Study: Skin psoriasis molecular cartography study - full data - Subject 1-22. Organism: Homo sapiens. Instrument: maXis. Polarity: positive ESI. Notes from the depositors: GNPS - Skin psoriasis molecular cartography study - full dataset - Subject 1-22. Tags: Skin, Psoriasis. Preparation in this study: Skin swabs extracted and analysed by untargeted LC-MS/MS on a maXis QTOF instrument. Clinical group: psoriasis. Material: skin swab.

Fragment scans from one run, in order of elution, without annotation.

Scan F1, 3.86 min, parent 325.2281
[325.2325,1.00],[309.2290,0.17],[306.2023,0.22],[300.1414,0.22],[289.1717,0.18],[285.2713,0.21],[267.2701,0.27],[267.1147,0.26],[233.1618,0.94],[229.1143,0.29],[223.0911,0.20],[213.0194,0.23],[201.0503,0.20],[179.1037,0.23],[86.0928,0.23]

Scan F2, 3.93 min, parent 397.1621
[395.1948,0.40],[393.2954,0.24],[374.0587,0.36],[363.2281,0.70],[361.1972,0.65],[357.0496,0.64],[327.1850,0.41],[313.2189,0.47],[306.1076,0.47],[295.1997,0.44],[277.1232,0.64],[220.0303,1.00],[211.0943,0.59],[205.0386,0.51],[193.1231,0.49],[165.0807,0.47]

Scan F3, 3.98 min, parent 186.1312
[186.1288,0.81],[182.1310,0.04],[181.1232,0.70],[167.0974,0.03],[165.1139,0.04],[164.1162,0.24],[163.1138,1.00],[161.1033,0.03],[145.1046,0.17],[141.9576,0.03],[139.0730,0.04],[136.0844,0.03],[135.0889,0.06],[127.0937,0.07],[121.0677,0.04],[119.9878,0.03],[115.0559,0.03],[114.9704,0.02],[99.0624,0.04],[97.0436,0.03],[95.0175,0.03],[88.0222,0.04],[79.0237,0.04]

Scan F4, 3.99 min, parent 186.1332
[186.1304,1.00],[182.1283,0.10],[181.1261,0.15],[180.0191,0.03],[168.1102,0.02],[164.1152,0.10],[163.1158,0.77],[147.0811,0.05],[145.1066,0.15],[127.0989,0.03],[121.0674,0.06],[107.0526,0.07],[100.9311,0.04],[98.0471,0.03],[93.0391,0.03],[79.0260,0.07]

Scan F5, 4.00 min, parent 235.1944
[217.0989,0.69],[207.0487,0.59],[203.9367,0.61],[194.0860,0.55],[97.0625,0.42],[87.1005,0.85],[87.0901,1.00],[86.0943,0.95]

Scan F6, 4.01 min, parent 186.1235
[182.1304,0.07],[181.1250,0.48],[169.0584,0.03],[164.1315,0.11],[164.1136,0.11],[163.1159,1.00],[157.1170,0.05],[146.1116,0.05],[145.1044,0.08],[141.0562,0.03],[127.0930,0.07],[109.1014,0.05],[103.0604,0.06],[99.0783,0.04]

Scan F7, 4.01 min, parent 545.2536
[545.2610,1.00],[543.2524,0.09],[543.1946,0.16],[521.1632,0.09],[513.1406,0.23],[512.1841,0.04],[480.2633,0.23],[458.7918,0.08],[452.9387,0.10],[440.9692,0.25],[411.1117,0.21],[407.0020,0.11],[401.2153,0.09],[383.3152,0.15],[377.1387,0.12],[319.9073,0.20],[312.7427,0.12],[305.1411,0.19],[265.8435,0.15],[209.0748,0.23],[167.0684,0.25],[160.9977,0.14],[133.0771,0.15],[89.0551,0.27]

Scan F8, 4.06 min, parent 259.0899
[257.2477,1.00],[254.9571,0.25],[251.0231,0.47],[225.1438,0.34],[219.9798,0.42],[213.9771,0.32],[212.9937,0.59],[205.0562,0.36],[189.1340,0.57],[177.9431,0.24],[140.9989,0.70],[130.0461,0.45],[117.0909,0.41]

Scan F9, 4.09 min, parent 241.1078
[241.1055,1.00],[163.1147,0.12]

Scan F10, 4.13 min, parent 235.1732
[224.0400,0.37],[189.0940,0.73],[145.9617,0.49],[86.0966,1.00]

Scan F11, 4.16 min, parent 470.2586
[470.2624,0.29],[454.2210,0.08],[453.2366,0.28],[397.1681,0.09],[395.1489,0.06],[379.1694,0.07],[366.0650,0.11],[363.1500,0.07],[355.2581,0.06],[347.2813,0.07],[327.1947,0.07],[320.0909,0.07],[319.1388,0.24],[317.1357,0.06],[312.0555,0.07],[307.1361,0.10],[303.1331,0.06],[299.1151,0.06],[293.1564,0.12],[292.1473,0.13],[291.1795,0.16],[291.1448,1.00],[290.0094,0.07],[265.1081,0.09],[246.1225,0.08],[245.1115,0.14],[239.0821,0.08],[225.0655,0.09],[211.8807,0.07],[211.0564,0.07],[210.0782,0.10],[183.0426,0.13],[179.1052,0.13],[157.0501,0.16],[135.0992,0.16],[117.0928,0.28]

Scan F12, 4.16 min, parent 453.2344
[453.2398,0.17],[451.2866,0.12],[451.2550,0.15],[451.2139,0.12],[435.1168,0.11],[379.2106,0.18],[373.1469,0.08],[352.2924,0.17],[348.0238,0.15],[345.1452,0.12],[323.2155,0.08],[319.1311,0.09],[317.0151,0.10],[304.1516,0.12],[303.1644,0.08],[301.1222,0.28],[292.1376,0.12],[291.1412,1.00],[257.7292,0.03],[247.1452,0.19],[246.1227,0.32],[245.0985,0.46],[221.1373,0.14],[211.0519,0.09],[201.0715,0.10],[158.0478,0.08],[157.0494,0.61],[138.9993,0.12],[135.1008,0.34],[117.0894,0.29],[113.0614,0.10],[106.9339,0.06]

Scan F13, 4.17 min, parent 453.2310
[451.2541,0.03],[450.2670,0.11],[435.2048,0.07],[409.0602,0.10],[363.1667,0.13],[359.1725,0.10],[354.1799,0.17],[352.2694,0.15],[331.2053,0.09],[301.1301,0.17],[291.1408,1.00],[245.1046,0.29],[176.0786,0.13],[175.0653,0.13],[173.0392,0.18],[159.1586,0.13],[157.0493,0.87],[140.0736,0.16],[135.0998,0.39],[133.0511,0.11],[117.0958,0.26],[108.9498,0.07]

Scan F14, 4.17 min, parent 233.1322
[233.1311,1.00],[218.1091,0.07],[215.1113,0.08],[214.0459,0.10],[205.0956,0.16],[204.0993,0.08],[203.0013,0.07],[178.0819,0.12],[156.0922,0.07],[105.0677,0.13],[91.0547,0.08],[86.0961,0.11]

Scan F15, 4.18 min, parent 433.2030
[433.2052,1.00],[397.2330,0.11],[391.1056,0.17],[389.1751,0.09],[375.2452,0.07],[345.1376,0.14],[332.0024,0.16],[278.1831,0.15],[245.1579,0.08],[240.8590,0.07],[239.1320,0.17],[217.1074,0.34],[211.0085,0.20],[175.0966,0.12],[173.0721,0.23]

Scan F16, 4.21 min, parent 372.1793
[372.1767,1.00],[344.0697,0.14],[337.2023,0.16],[289.9630,0.21],[261.1074,0.15],[261.0070,0.20],[251.1343,0.11],[248.1219,0.14],[247.1702,0.16],[212.1384,0.29],[177.0903,0.25],[177.0548,0.21],[171.0926,0.21],[138.0712,0.14],[137.0632,0.69],[95.0475,0.24]

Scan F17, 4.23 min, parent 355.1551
[353.2617,0.02],[353.1909,0.03],[349.2494,0.02],[329.1311,0.03],[307.0917,0.03],[297.1100,0.03],[295.2018,0.02],[237.0900,0.02],[219.1026,0.03],[193.0119,0.03],[180.0800,0.03],[179.0744,0.34],[178.0925,0.09],[177.0917,0.69],[164.0744,0.03],[164.0494,0.02],[163.0768,0.18],[151.0782,0.04],[138.0620,0.05],[137.0608,1.00],[131.0498,0.03],[121.0304,0.04],[117.0742,0.03],[94.0484,0.05]

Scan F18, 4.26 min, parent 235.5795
[206.1575,0.73],[201.1571,0.74],[200.1151,1.00],[189.9694,0.78],[163.0769,0.76],[137.0565,0.81]

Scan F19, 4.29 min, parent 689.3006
[689.3016,1.00],[639.2050,0.03],[636.7161,0.03],[602.3143,0.04],[584.1326,0.06],[583.0471,0.04],[521.0555,0.07],[475.9951,0.05],[467.5325,0.03],[467.1100,0.03],[443.1529,0.07],[431.2063,0.04],[419.0366,0.04],[418.1630,0.05],[399.1472,0.03],[386.1403,0.03],[379.1802,0.06],[371.0914,0.07],[348.1150,0.04],[327.2065,0.04],[327.0725,0.05],[317.2441,0.05],[316.1216,0.02],[298.1143,0.06],[284.8369,0.03],[259.0922,0.03],[257.1043,0.06],[255.0789,0.04],[212.9593,0.05],[206.0892,0.05],[205.0921,0.04],[169.0330,0.05],[161.0677,0.05],[156.0709,0.03],[155.0756,0.10],[121.0681,0.06]

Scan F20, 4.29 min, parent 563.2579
[563.2662,1.00],[561.2753,0.08],[551.6222,0.03],[525.9252,0.06],[518.1754,0.05],[508.2515,0.08],[505.2476,0.06],[502.0679,0.03],[492.3147,0.13],[475.2003,0.04],[469.0596,0.07],[448.0774,0.08],[445.2679,0.05],[439.9576,0.06],[433.0017,0.09],[430.8347,0.09],[429.1772,0.07],[401.1703,0.07],[387.1561,0.11],[386.1380,0.13],[385.1808,0.08],[384.1227,0.05],[370.8832,0.08],[366.2077,0.03],[341.1265,0.10],[335.1024,0.06],[335.0071,0.09],[291.1562,0.07],[283.1109,0.11],[253.0770,0.14],[235.0172,0.09],[201.1013,0.11],[189.0488,0.09],[175.1041,0.07],[157.0796,0.10],[129.0556,0.09]

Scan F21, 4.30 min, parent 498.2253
[483.3303,0.07],[476.2224,0.19],[475.2204,0.45],[458.2079,0.28],[457.2103,1.00],[457.0273,0.07],[454.2671,0.07],[451.3050,0.07],[438.2245,0.06],[436.2556,0.07],[436.0241,0.10],[432.9397,0.06],[425.2983,0.14],[409.1514,0.06],[375.2195,0.08],[371.2226,0.13],[356.0471,0.08],[351.0277,0.08],[328.2129,0.07],[323.1565,0.08],[311.1920,0.09],[311.1681,0.10],[285.1834,0.06],[271.1017,0.07],[260.9983,0.07],[221.1399,0.14],[211.0795,0.11],[210.1137,0.13],[207.0729,0.08],[200.1379,0.14],[188.0922,0.11],[181.1208,0.13],[177.1173,0.30],[137.1298,0.10],[133.0849,0.28],[89.0573,0.30]

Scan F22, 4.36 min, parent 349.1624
[349.1576,1.00],[324.1121,0.16],[316.2777,0.17],[294.2145,0.24],[293.8006,0.10],[285.0967,0.16],[277.0414,0.09],[247.0821,0.20],[215.1250,0.16],[181.0137,0.28],[154.9962,0.29]

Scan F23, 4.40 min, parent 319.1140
[319.1180,1.00],[277.2171,0.16],[266.8954,0.13],[227.0538,0.14],[223.9162,0.14],[217.0905,0.10],[194.9887,0.14],[167.0418,0.07],[117.0874,0.22],[107.0049,0.14]

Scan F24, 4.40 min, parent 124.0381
[124.0344,1.00],[95.0879,0.55]

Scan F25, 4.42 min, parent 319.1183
[319.1181,1.00],[303.2889,0.12],[303.1388,0.11],[246.0560,0.17],[245.1472,0.14],[237.1248,0.12],[235.1353,0.23],[227.0574,0.13],[164.1121,0.16],[122.0925,0.14],[121.0326,0.09]

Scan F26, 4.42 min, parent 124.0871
[124.2980,0.04],[124.0878,1.00],[124.0402,0.55],[123.0567,0.16]

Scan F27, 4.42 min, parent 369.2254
[369.2258,1.00],[367.1456,0.08],[349.0028,0.16],[322.9534,0.14],[317.1165,0.10],[291.1241,0.14],[286.8663,0.10],[253.1325,0.14],[191.0291,0.15],[179.0627,0.15],[177.0612,0.23],[113.0613,0.12]

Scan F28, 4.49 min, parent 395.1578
[378.9517,0.21],[377.2274,0.49],[351.0948,0.43],[348.0927,0.52],[341.2233,1.00],[332.0735,0.36],[330.2281,0.43],[298.9450,0.39],[294.9727,0.13],[238.9156,0.56],[197.0783,0.61],[172.9867,0.62],[164.9863,0.46],[119.0848,0.78],[111.1140,0.51],[99.0430,0.66]

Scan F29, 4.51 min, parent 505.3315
[505.3343,1.00],[503.3303,0.12],[502.3182,0.10],[501.2479,0.07],[489.2945,0.14],[481.2589,0.33],[469.1036,0.09],[451.3127,0.10],[437.2420,0.14],[435.2073,0.26],[407.1143,0.12],[394.2201,0.10],[349.1743,0.07],[338.1250,0.13],[327.2020,0.12],[322.0783,0.16],[319.1195,0.12],[296.0424,0.16],[287.0682,0.13],[283.1700,0.21],[280.0815,0.17],[279.1051,0.17],[249.1350,0.14],[245.1418,0.15],[229.0185,0.10],[224.9882,0.14],[219.1220,0.17],[207.0580,0.26],[183.0629,0.30],[177.1193,0.25],[135.0850,0.18],[133.0835,0.19],[132.9071,0.21],[117.0943,0.36]

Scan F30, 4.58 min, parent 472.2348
[472.2317,1.00],[469.3847,0.04],[457.2651,0.05],[456.2747,0.08],[435.2812,0.04],[433.0781,0.03],[430.9868,0.01],[429.8434,0.04],[426.2265,0.11],[391.3171,0.04],[356.1591,0.04],[344.1558,0.04],[339.0647,0.03],[337.1915,0.06],[336.1744,0.14],[325.9549,0.06],[317.1652,0.07],[311.1470,0.04],[247.2866,0.01],[180.0347,0.04],[177.0464,0.03],[166.1367,0.05],[158.1134,0.10],[155.0725,0.04],[137.0596,0.10],[131.0755,0.04],[125.0329,0.05],[112.1086,0.03],[89.0592,0.13]

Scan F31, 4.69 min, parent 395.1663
[393.0598,0.69],[387.1388,0.38],[375.0721,0.32],[367.2173,0.19],[361.1786,0.73],[350.1199,0.56],[346.1185,0.44],[319.2010,0.56],[291.1320,0.60],[213.0121,0.33],[211.0469,0.59],[192.0221,0.53],[180.1122,0.44],[169.1092,1.00]

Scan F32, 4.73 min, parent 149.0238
[149.0235,1.00],[132.0317,0.03]

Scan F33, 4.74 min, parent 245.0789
[245.0765,1.00],[243.2269,0.13],[185.1156,0.06],[105.0499,0.11]

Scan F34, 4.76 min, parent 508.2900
[508.2941,0.06],[505.2619,0.03],[491.2664,0.17],[490.3313,0.04],[435.2208,0.06],[435.0004,0.04],[411.1316,0.03],[396.0095,0.03],[391.2068,0.04],[387.9323,0.04],[382.9537,0.05],[366.2076,0.04],[363.1488,0.03],[358.1659,0.04],[341.1723,0.04],[339.1555,0.10],[337.2024,0.06],[332.8947,0.06],[327.2042,0.05],[313.1556,0.04],[277.0956,0.04],[273.0369,0.03],[240.2206,0.03],[224.1020,0.05],[223.0916,0.05],[213.1541,0.06],[208.0667,0.04],[180.0724,0.05],[165.0793,0.04],[164.9345,0.05],[164.0797,0.34],[163.0739,1.00],[137.0605,0.16],[136.1068,0.10],[135.1040,0.14],[124.0781,0.08]

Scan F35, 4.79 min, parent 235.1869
[220.0876,0.43],[213.9148,0.34],[212.9900,0.82],[210.9539,0.78],[175.0341,0.26],[109.1085,0.45],[86.0984,1.00]

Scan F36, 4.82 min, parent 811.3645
[426.1546,0.05],[426.1371,0.05],[425.1363,0.27],[423.2007,0.02],[411.1644,0.04],[410.1644,0.30],[409.1625,1.00],[368.2231,0.02],[221.1395,0.03],[181.0873,0.02]

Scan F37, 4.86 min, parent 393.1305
[393.1266,1.00],[377.2208,0.32],[369.1095,0.20],[356.1576,0.43],[345.1781,0.11],[329.1093,0.06],[203.1059,0.11],[197.0377,0.24],[185.0478,0.20],[178.0897,0.15],[177.0874,0.21],[161.0051,0.14],[154.9331,0.22]

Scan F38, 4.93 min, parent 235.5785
[179.0750,0.32],[99.9891,0.32],[86.0950,1.00]

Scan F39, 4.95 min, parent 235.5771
[229.9921,0.44],[218.1082,0.31],[217.1003,0.31],[211.9755,0.45],[202.0950,0.32],[194.9649,0.27],[181.1241,0.35],[154.9631,0.41],[125.0295,0.37],[119.0489,0.33],[86.0982,1.00]

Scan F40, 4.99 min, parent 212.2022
[212.2021,1.00],[195.1366,0.10],[193.1195,0.16],[171.9677,0.15],[170.1488,0.15],[165.0927,0.12],[150.0636,0.14],[145.0115,0.04],[143.9980,0.10],[98.0590,0.11],[83.0201,0.19]
